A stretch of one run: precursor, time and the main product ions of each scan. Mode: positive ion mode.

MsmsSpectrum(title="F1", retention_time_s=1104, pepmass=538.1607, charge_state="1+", peakList=[(283.048,1.000),(281.051,0.861),(417.034,0.833),(149.045,0.581),(301.059,0.418),(299.061,0.406),(147.066,0.358),(282.051,0.354),(343.015,0.208),(221.084,0.198),(151.041,0.186),(328.962,0.182),(416.036,0.151),(346.974,0.149),(300.061,0.140),(415.034,0.127),(361.026,0.110),(341.018,0.100),(149.062,0.100),(223.065,0.086),(150.044,0.080),(505.105,0.078)])

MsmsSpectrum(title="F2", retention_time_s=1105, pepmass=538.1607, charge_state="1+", peakList=[(521.054,1.000),(505.032,0.456),(283.058,0.152),(281.035,0.106),(282.072,0.059)])

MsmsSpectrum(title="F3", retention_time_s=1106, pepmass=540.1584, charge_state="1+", peakList=[(283.048,1.000),(419.032,0.415),(149.045,0.406),(285.045,0.396),(301.059,0.369),(284.049,0.313),(151.041,0.308),(147.066,0.240),(281.051,0.239),(282.052,0.230),(343.015,0.152),(303.056,0.147),(299.061,0.146),(328.962,0.146),(149.062,0.146),(302.058,0.146),(417.033,0.144),(418.035,0.134),(346.973,0.126),(330.961,0.120),(223.080,0.118),(300.062,0.117)])

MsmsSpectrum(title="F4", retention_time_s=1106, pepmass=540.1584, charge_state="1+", peakList=[(523.083,1.000),(507.096,0.411),(283.058,0.122),(285.074,0.062),(284.080,0.059),(281.102,0.041)])

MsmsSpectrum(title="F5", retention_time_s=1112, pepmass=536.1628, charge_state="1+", peakList=[(281.051,1.000),(299.061,0.459),(415.036,0.448),(149.045,0.368),(147.065,0.214),(341.017,0.164),(326.965,0.146),(221.084,0.132),(344.976,0.099),(223.063,0.094),(359.028,0.073)])

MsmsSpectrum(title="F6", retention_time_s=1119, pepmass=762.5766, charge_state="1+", peakList=[(184.073,1.000),(186.077,0.478),(185.077,0.436),(187.081,0.098)])

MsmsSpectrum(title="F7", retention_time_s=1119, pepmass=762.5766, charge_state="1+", peakList=[(183.977,1.000),(186.001,0.468),(184.994,0.465),(187.018,0.124)])

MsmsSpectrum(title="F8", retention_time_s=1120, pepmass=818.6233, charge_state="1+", peakList=[(184.006,1.000),(760.565,0.400),(780.583,0.195),(759.593,0.119),(781.591,0.047)])

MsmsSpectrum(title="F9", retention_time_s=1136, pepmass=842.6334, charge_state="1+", peakList=[(184.073,1.000),(659.499,0.662),(146.981,0.341),(637.526,0.127),(758.657,0.063),(404.830,0.063),(731.874,0.063),(397.353,0.062),(221.187,0.061),(330.160,0.061),(707.297,0.056),(519.583,0.054),(612.125,0.054),(120.853,0.053),(130.862,0.050)])

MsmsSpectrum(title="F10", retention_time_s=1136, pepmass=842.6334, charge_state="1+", peakList=[(784.562,1.000),(783.467,0.929),(659.546,0.101),(184.079,0.073)])

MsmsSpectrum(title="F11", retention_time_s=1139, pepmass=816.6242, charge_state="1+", peakList=[(184.004,1.000),(550.296,0.127),(758.617,0.125),(675.088,0.054),(757.537,0.044)])

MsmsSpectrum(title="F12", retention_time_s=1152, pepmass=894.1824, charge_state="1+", peakList=[(876.856,1.000),(786.885,0.545),(771.035,0.366),(844.983,0.122),(858.970,0.111),(770.356,0.069)])

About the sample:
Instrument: LTQ Velos ETD
Method: LC-MS/MS lipidomics positive mode
Run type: pooled QC
Study: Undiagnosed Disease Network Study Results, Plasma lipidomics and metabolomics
